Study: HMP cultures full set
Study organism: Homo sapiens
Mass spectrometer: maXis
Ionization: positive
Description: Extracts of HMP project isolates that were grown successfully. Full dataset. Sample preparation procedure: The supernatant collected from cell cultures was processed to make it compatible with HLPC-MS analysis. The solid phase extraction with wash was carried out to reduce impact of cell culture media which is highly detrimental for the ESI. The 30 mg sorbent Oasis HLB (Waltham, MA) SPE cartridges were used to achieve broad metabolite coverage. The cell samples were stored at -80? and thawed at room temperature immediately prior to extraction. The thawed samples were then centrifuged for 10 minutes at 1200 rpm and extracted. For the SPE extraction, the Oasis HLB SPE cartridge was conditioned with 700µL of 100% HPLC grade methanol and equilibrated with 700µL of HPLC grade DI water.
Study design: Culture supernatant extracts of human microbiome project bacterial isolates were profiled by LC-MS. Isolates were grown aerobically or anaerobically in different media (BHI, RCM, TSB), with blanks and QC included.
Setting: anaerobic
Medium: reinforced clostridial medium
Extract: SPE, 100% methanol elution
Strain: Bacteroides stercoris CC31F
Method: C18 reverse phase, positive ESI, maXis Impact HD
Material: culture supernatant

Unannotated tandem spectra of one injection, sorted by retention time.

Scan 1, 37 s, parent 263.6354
262.1046 5
251.1522 5
234.1102 8
228.1160 7
227.1140 45
219.1528 5
199.1133 7
193.1079 6
169.0602 7
166.0610 14
157.1324 5
156.0756 6
143.1147 9
122.0728 6
120.0794 7
113.0685 9
111.0752 11
110.0707 72
102.0615 5
86.0955 39
84.0777 6
84.0434 100

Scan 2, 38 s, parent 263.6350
251.1473 5
244.1682 6
234.1247 6
228.1170 9
227.1155 47
210.1062 6
199.1116 6
168.0925 5
143.1197 16
141.0646 6
136.0730 4
120.0767 6
114.0540 4
113.0691 6
110.0704 100
102.0538 5
93.0431 5
87.0945 4
86.0947 29
85.0489 7
84.0802 4
84.0431 87

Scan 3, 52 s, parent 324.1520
308.1856 17
307.8646 15
292.1618 46
273.1443 12
272.1405 51
255.0648 12
235.1569 12
224.1192 25
213.1269 29
211.1402 25
210.0909 30
195.0878 62
183.1496 26
183.1228 12
177.1028 14
167.0883 20
158.0818 19
150.0648 15
132.0803 29
130.0629 100
122.0725 37
110.0656 19

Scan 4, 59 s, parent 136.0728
136.0737 100
119.9360 10
117.9593 10
117.9357 6
91.0498 22

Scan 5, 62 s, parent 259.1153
259.1126 100
250.1387 8
241.1300 12
235.0925 8
227.1439 6
227.1091 8
226.8206 8
226.0854 7
221.1302 6
210.1319 10
195.0809 7
188.0758 7
187.0818 7
159.0924 13
153.0331 8
147.1012 6
144.0437 7
133.0535 7
130.1118 6
129.1037 6
121.0363 8
87.0982 7

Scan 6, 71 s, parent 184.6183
183.1125 8
163.9426 8
161.0577 11
160.9027 6
148.9609 10
140.1013 6
138.0650 11
131.9538 11
113.9629 9
110.0710 100
89.9361 8
84.9602 17
83.0520 11

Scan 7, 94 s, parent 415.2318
399.0785 13
369.1456 9
315.2076 12
291.0094 9
278.1599 13
268.1709 12
237.1179 26
230.1615 10
221.9342 9
221.0641 8
220.1174 8
219.1501 8
219.1109 100
216.1008 7
214.1842 7
212.0681 8
197.1240 16
192.1141 9
172.0945 9
126.0900 10
105.9316 8
82.0594 8

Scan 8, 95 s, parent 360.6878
360.6870 89
352.1863 16
341.2082 19
333.0551 39
317.0992 49
289.1597 31
253.1310 18
246.1071 17
235.1187 29
227.1273 23
209.0075 21
170.0946 18
158.0953 52
155.0864 21
132.0779 17
129.1034 26
117.0722 17
116.0700 100
110.0732 22
101.0683 20
86.0947 63
84.0790 36

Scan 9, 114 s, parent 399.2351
399.2350 100
390.1857 5
351.1122 5
287.1550 8
286.1508 40
271.1805 10
268.1352 7
256.1447 9
226.1186 6
214.1282 6
208.1126 6
206.0945 6
191.1135 4
181.0977 6
171.1123 6
170.0266 5
145.0565 5
142.1250 6
132.1017 9
129.1015 8
112.0865 9
86.0925 8

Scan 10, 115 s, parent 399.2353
399.2340 100
375.1806 5
361.1498 5
344.0219 5
287.1613 7
286.1508 21
213.1241 4
211.1425 4
209.1967 4
209.0900 23
206.0409 5
181.0381 5
166.0891 5
132.0875 5
130.0601 4
129.0642 4
112.0862 7
110.0727 9
102.0515 4
86.1009 8
84.9628 5
84.0789 10

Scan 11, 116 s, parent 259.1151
259.1127 100
241.1297 9
240.1632 9
228.1384 4
227.1373 7
210.2109 3
203.0114 10
184.0500 6
183.0633 5
171.0045 5
156.0785 6
154.0777 5
147.1145 5
130.0879 14
123.9631 7
119.9090 7
85.0541 6
84.0801 22

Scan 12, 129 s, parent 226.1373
203.1424 4
195.1208 3
185.1303 12
181.0984 100
179.0761 5
175.1220 6
157.1122 3
155.0455 5
153.1034 7
153.0704 4
147.0456 7
136.0771 14
129.1047 7
125.0713 50
125.0493 5
120.0751 4
117.0720 4
110.0689 4
91.0532 4
86.0946 11
84.0808 3
84.0416 7

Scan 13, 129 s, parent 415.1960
379.2143 11
378.1802 8
363.6752 9
354.6848 9
321.1661 8
273.1430 14
244.1391 21
239.1360 13
239.1081 17
227.1150 43
215.1380 10
155.0834 9
143.1198 16
137.0795 21
136.0755 100
132.0930 8
120.0785 12
110.0710 20
91.0535 26
86.0947 15
86.0580 9
76.0374 10

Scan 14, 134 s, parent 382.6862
350.6864 12
342.1810 16
341.6814 30
277.0841 12
259.0746 26
245.1691 11
245.1306 9
244.1653 100
226.1548 12
217.1327 22
213.0867 10
196.0612 29
195.0762 22
185.0924 17
178.0508 9
167.0815 49
147.1127 15
129.1016 13
102.0526 13
86.0955 11
84.0792 10
84.0422 11

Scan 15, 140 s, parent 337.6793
268.1603 3
261.1227 15
245.1317 9
244.1294 100
233.1293 21
227.1017 10
171.1127 19
148.0795 3
147.0763 17
144.1219 7
143.1171 78
136.0755 15
130.0496 14
120.0794 8
115.0839 4
86.0954 3
84.0433 7

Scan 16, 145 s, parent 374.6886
340.1323 4
261.0901 4
245.1487 13
244.1655 100
243.0792 5
234.0984 4
233.0955 44
226.1549 9
217.1338 19
215.0842 12
185.0917 34
168.0838 5
167.0811 69
147.1123 14
130.0855 7
129.1017 7
122.0596 5
120.0798 8
104.0511 11
102.0539 9
84.0791 9
84.0429 8

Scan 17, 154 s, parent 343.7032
311.1836 9
278.1567 3
230.1581 10
229.1548 100
217.1338 5
216.1325 4
215.1322 3
214.1303 35
197.1031 8
186.1349 15
185.1656 4
183.1489 5
169.1077 15
157.1071 6
156.0943 15
155.0807 7
142.0972 35
127.0858 8
120.0796 8
113.0706 3
112.0863 14
86.0956 3

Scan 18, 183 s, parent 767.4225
608.3347 24
607.3480 24
583.3165 33
508.2772 47
486.2632 23
457.2328 20
455.2651 21
409.2079 29
345.1881 26
344.1805 100
342.1772 54
310.1392 61
245.1219 27
241.1512 20
227.1065 32
217.1332 23
202.0167 26
195.1106 27
183.1494 23
169.1336 40
120.0787 36
86.0955 50

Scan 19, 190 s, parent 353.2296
353.2278 100
351.2065 17
351.1731 13
313.0981 14
307.0680 23
306.1396 11
296.1414 10
295.0045 11
289.0628 10
281.1072 10
275.0045 10
263.1013 13
235.0585 15
218.0930 10
195.0962 11
191.1816 10
185.0878 14
167.0571 12
143.0408 14
95.0559 13
91.0545 14
86.0975 26

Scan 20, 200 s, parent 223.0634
223.0645 100
220.0095 29
212.0599 35
209.0148 100
208.0576 43
207.0272 80
203.1129 36
200.9601 24
199.9834 25
194.9908 23
193.0669 31
191.0097 42
180.9765 23
177.1366 23
169.0371 51
167.0231 30
163.9165 23
156.0418 31
140.0674 22
137.0550 52
129.1028 53
119.9975 24

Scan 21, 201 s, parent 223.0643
216.9666 21
212.1335 40
210.9924 24
210.0886 26
209.0006 29
208.0123 23
207.0340 80
200.9721 36
199.9920 36
199.0253 60
198.9908 27
194.9936 33
194.0530 40
193.0914 47
190.9996 100
182.0859 31
181.0283 36
180.9844 37
178.0733 46
141.9539 24
106.9445 33
82.0707 49

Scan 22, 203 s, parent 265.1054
265.1047 100
250.0844 14
239.9371 11
239.0593 11
226.0456 5
225.0460 8
225.0071 8
220.9740 15
211.1437 9
209.0992 13
209.0605 13
208.0102 14
193.0121 21
192.9736 12
185.0615 12
157.9937 9
150.0675 15
140.0504 11
131.9968 9
125.0032 14
124.0750 11

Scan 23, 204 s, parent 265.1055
265.1054 100
263.1178 4
241.8860 8
241.1101 10
240.1596 7
237.0982 7
233.1312 9
224.0644 5
217.9718 7
217.0083 7
195.1347 15
194.0556 9
188.1057 6
182.0317 6
176.0276 9
167.0718 4
166.0579 7
149.0015 6
138.0761 9

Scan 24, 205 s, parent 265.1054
265.1062 100
254.1451 6
242.1335 11
241.1161 5
224.1308 6
223.0574 3
216.1342 4
207.1237 4
203.0993 5
193.0885 4
176.0793 5
146.1056 4
123.0519 5
122.0281 5

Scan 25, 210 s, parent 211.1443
211.1457 100
196.0697 2
183.1631 3
183.1460 3
178.0406 3
175.0598 4
167.0251 3
166.1305 3
156.0347 2
155.0785 2
154.0745 7
139.1312 3
135.1100 3
128.0632 3
127.1313 3
125.0711 2
122.1037 3
115.0948 2
100.0565 3
98.0595 2
86.0940 12
84.9606 3

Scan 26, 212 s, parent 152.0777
150.0750 11
141.0691 18
138.0667 100
137.8303 11
134.9572 7
133.0628 26
132.0392 31
131.0560 14
131.0392 13
130.0024 8
129.0639 90
123.0936 14
123.0440 29
120.0586 35
117.0422 9
114.0410 9
112.0423 14
110.0611 8
108.0198 14
105.0341 12
95.0581 10

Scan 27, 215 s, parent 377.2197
377.2242 100
359.2412 4
355.0110 5
343.1746 7
339.1417 5
331.1313 9
315.2559 7
313.1115 6
303.1169 6
278.9042 3
276.9365 4
274.8747 4
249.1003 5
232.1172 5
217.0976 4
215.0221 4
201.1251 6
192.9405 6
165.0257 4
153.0431 7
132.1031 4
91.0457 5

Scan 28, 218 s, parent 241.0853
213.0805 11
210.0570 21
209.0620 100
201.0034 10
199.1258 10
178.0387 6
172.9449 4
153.0702 14
152.0605 18
148.9958 11
117.0684 8
116.9944 9
86.0958 15

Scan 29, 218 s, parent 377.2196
377.2235 100
375.2036 5
375.1625 6
357.2789 8
345.2166 10
337.0479 5
331.1057 5
311.0866 8
302.9922 9
297.1248 5
247.0844 5
244.1031 5
243.9041 5
236.9516 6
219.0330 7
213.1582 7
197.1309 5
184.0115 6
182.0303 9
132.0026 6
109.0615 6
84.9574 12

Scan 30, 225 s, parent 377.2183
335.0478 76
333.6773 100
332.2148 68
332.1217 76
331.1139 74
308.0886 71
287.0963 85
285.1120 94
279.0539 71
255.9664 68
237.1410 79
233.0997 82
226.0448 71
211.1428 100
180.0658 79
167.0299 100
153.0086 59
149.0131 82
147.1034 74
146.1005 94
131.0041 59
119.0793 97

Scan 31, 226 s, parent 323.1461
323.1439 100
321.0885 6
317.0994 25
303.1058 8
303.0388 6
292.0544 5
289.1178 7
285.2747 7
285.1125 4
281.0812 6
279.0971 7
276.0978 7
254.8326 5
208.9883 6
207.0148 6
193.0839 5
180.0441 7
167.1370 5
160.9115 7
150.0567 7
144.0717 6
84.9617 5

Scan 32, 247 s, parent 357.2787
357.2821 100
333.0916 10
319.1085 11
276.1985 11
263.2002 14
261.1805 10
254.0504 12
234.0218 12
226.9246 17
203.1487 11
201.1850 11
180.8683 11
171.1166 11
160.1304 12
141.0901 12
135.1207 9
133.0639 14
109.0963 9
104.0605 11
93.0704 12
80.9473 9
79.0483 11

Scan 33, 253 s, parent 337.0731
335.0136 100
332.1247 60
331.1132 52
306.0132 43
303.1339 41
300.0814 59
291.0877 57
277.7543 43
266.9324 48
265.0257 40
253.0746 60
243.0578 43
239.0186 41
207.1094 40
202.9647 43
198.2073 57
189.0381 40
167.0223 50
146.8804 45
138.8935 43
133.0607 57
109.0618 52

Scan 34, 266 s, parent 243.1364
243.1330 100
225.2218 6
220.0513 8
211.0252 7
199.1044 9
198.1748 10
197.0058 8
195.0242 6
172.1156 9
165.9884 12
154.0711 8
149.0172 9
132.0278 10
121.0001 4
120.0827 15
119.0808 5
86.0978 7
86.0804 8

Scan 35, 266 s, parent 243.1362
243.1350 100
221.1553 10
217.1302 5
216.0219 7
215.0238 8
203.9970 9
202.0440 4
185.1254 6
181.0926 13
177.0173 10
174.9912 4
172.9732 5
154.0689 4
88.0741 6

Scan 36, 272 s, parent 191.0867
191.0834 100
189.0676 34
189.0465 5
177.0508 11
165.0698 27
160.9767 6
146.9798 6
131.0022 7
120.0796 6
111.0470 6
110.0106 7
101.0612 9
86.0546 5

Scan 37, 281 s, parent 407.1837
407.1850 100
405.2644 6
393.3968 8
370.1854 9
344.0738 8
320.0883 9
313.1588 9
311.0673 7
302.8558 6
279.0572 6
265.0209 11
236.9989 5
232.9672 7
231.9391 12
220.9722 12
212.9206 7
194.9875 8
189.9487 11
188.9008 8
156.1549 8
152.9972 8
130.9996 6

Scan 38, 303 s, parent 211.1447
211.1457 100
197.1384 7
192.1065 8
189.0799 5
188.0009 6
184.1463 13
183.1540 13
157.1592 5
155.1534 7
143.9936 5
138.1388 13
108.0651 6
98.0585 4
86.0984 12
81.0716 7

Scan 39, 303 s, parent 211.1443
211.1458 100
183.1301 3
169.0723 3
162.9859 3
159.8158 5
155.0769 3
154.0753 9
151.9810 3
140.1392 4
138.1248 6
114.0891 5
98.0579 10
87.0992 4
86.0975 7

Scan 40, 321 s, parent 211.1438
211.1455 100
196.0904 2
192.0573 2
184.9622 2
183.1475 14
182.0777 3
156.9828 2
154.0763 4
153.0730 2
140.1478 3
139.1286 2
114.0908 2
114.0745 3
112.0237 3
98.0613 4
86.0932 6

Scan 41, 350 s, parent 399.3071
399.3086 100
397.2404 2
379.3116 2
355.9470 4
338.2388 3
332.3040 2
322.0155 4
318.8034 2
310.9107 2
305.1260 3
294.0462 2
288.1498 2
287.1436 5
276.9992 2
253.1588 3
249.0954 3
234.1897 3
195.9199 2
175.0141 5
117.9980 2
101.0949 2
80.9474 2

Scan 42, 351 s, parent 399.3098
399.3058 100
397.1444 3
394.9985 2
371.0424 4
356.1006 3
317.0557 2
287.1423 3
267.1025 3
231.0766 6
229.1371 2
226.9536 2
222.0825 3
219.1131 3
211.8448 3
209.9415 4
209.1160 3
190.8498 2
175.0211 4
154.9753 2
152.0377 3
111.1177 11
83.0188 2

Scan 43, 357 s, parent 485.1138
485.1121 100
460.1757 6
399.9755 6
363.9566 8
355.1324 6
338.0956 5
329.9153 5
323.0945 8
304.0612 6
301.0583 6
298.9815 7
281.1653 8
275.9861 7
265.0189 8
228.0525 11
227.0564 6
199.0274 5
197.1334 5
159.8724 5
126.0533 9
98.9739 7
80.9460 5

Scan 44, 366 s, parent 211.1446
211.1457 100
195.1179 3
194.1207 6
193.0750 4
154.0715 6
137.0612 4
120.9029 6
115.0931 6
98.0595 7
86.0950 6

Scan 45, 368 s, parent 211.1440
211.1458 100
189.0870 7
183.1642 10
181.1370 6
175.1279 12
154.0722 14
153.0703 9
152.9957 6
150.1335 7
138.1197 6
136.1232 9
130.9991 8
114.0917 14
86.0912 15

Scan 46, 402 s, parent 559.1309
559.1332 100
556.4146 3
547.1707 2
494.1504 2
423.7939 2
373.1038 6
359.0555 2
357.0776 3
355.0805 3
285.0237 3
274.1627 3
250.9631 2
226.0419 3
225.0699 3
225.0406 2
223.0683 4
219.1182 3
194.0068 2
171.9694 2
110.9749 3
84.0093 3
80.9418 3

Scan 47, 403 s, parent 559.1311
559.1309 100
493.1193 1
477.2311 1
373.1043 4
358.0601 2
357.0688 2
356.0902 1
355.0690 3
351.1250 1
319.0970 1
302.2209 1
301.2076 3
301.0582 3
287.0019 2
249.1186 2
225.0618 4
225.0447 2
224.0656 4
223.0644 2
198.9362 1
174.0465 1
80.9467 1

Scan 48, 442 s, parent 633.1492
633.1503 100
497.7242 2
481.1254 2
375.0922 2
373.0959 2
372.1137 2
358.0719 3
357.0625 4
356.0679 2
301.0563 4
299.0748 2
286.0070 3
267.0020 2
266.0223 2
227.0393 3
226.0711 2
225.0449 3
224.0597 3
223.0614 3
179.0703 2
148.0569 2
85.1018 2

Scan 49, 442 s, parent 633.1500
633.1493 100
628.3124 1
432.0868 2
431.0378 1
374.9687 1
374.1032 3
373.0948 4
372.1032 2
371.0987 2
355.0739 2
311.9268 1
301.0951 1
301.0384 2
285.0021 1
269.9744 1
229.0072 2
227.0380 1
225.0580 3
223.0638 3
208.9113 1
208.0352 1
149.0415 1

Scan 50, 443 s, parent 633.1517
633.1497 100
631.4513 5
618.0542 3
454.8865 2
447.1157 3
431.1124 2
373.0942 5
371.1002 6
357.0852 8
356.0731 6
320.9080 3
287.9909 2
286.8990 2
286.0126 2
257.9913 4
249.0023 2
225.0400 3
197.1141 3
181.0053 4
175.0268 3
168.0588 2
80.9419 3

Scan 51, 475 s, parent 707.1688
707.1702 100
682.9535 2
447.1223 4
445.1197 4
431.0842 3
430.0831 2
430.0375 2
374.1016 2
373.1009 2
372.1023 3
371.1024 3
359.0445 3
356.0762 3
355.0726 3
299.0659 3
297.0889 4
285.0064 5
268.9769 3
225.0471 4
223.0636 6
91.0558 2
75.0414 2

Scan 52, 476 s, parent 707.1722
707.1668 100
705.4698 4
506.6747 4
449.8259 4
446.1053 4
431.0930 7
378.8534 6
373.1387 5
372.1058 9
361.0475 5
357.0717 11
301.0873 5
299.0769 3
291.2336 4
267.0006 5
244.8391 4
226.0437 7
225.0479 9
192.0290 6
190.9078 5
152.9899 4
75.0272 4

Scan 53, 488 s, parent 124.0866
124.0845 100
115.9600 6
98.9582 4

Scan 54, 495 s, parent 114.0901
114.0904 100
98.9999 6
91.0004 9

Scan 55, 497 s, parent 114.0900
114.0912 100
112.0125 14
108.0116 7
99.0133 20
97.0634 4
96.0761 7
92.9469 15

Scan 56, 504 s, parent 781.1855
781.1879 100
505.0992 4
447.1308 5
445.1213 4
430.0884 3
374.0963 5
373.1075 5
372.1026 3
371.0987 5
357.0673 6
355.0702 6
301.0551 8
300.0600 5
299.0898 5
299.0597 8
287.0157 3
286.0309 4
285.0087 10
283.0392 4
227.0466 5
225.0442 7
223.0654 5

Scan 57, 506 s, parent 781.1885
781.1903 100
778.5106 12
756.5098 14
749.5416 18
634.9429 15
568.1026 13
503.0977 11
447.1150 24
438.7205 11
400.7269 17
371.1042 26
355.0763 12
352.8032 18
284.8497 13
284.8148 19
268.8735 13
268.0057 15
225.0438 14
194.9902 13
167.0493 12
118.9629 12
82.9350 12

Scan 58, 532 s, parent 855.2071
855.2062 100
521.1402 7
447.1129 9
446.1213 10
445.1152 10
374.0990 12
373.0937 8
372.1049 13
371.1018 25
361.0286 7
359.0258 15
357.0620 7
356.0792 22
355.0717 18
301.0591 8
300.0643 14
299.0634 11
298.0934 7
297.0838 10
285.0105 7
281.0542 8
225.0430 8

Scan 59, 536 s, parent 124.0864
124.0861 100
123.9616 11
123.0956 13
123.0738 4

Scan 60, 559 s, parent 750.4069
713.3885 4
712.3860 17
711.3785 41
710.3831 51
709.3799 100
695.3489 5
694.3458 3
693.3541 11
632.4335 2
631.4230 2
351.0810 2
331.1435 4
317.0471 2
299.0245 2
219.0896 5
191.1443 2
175.1094 2
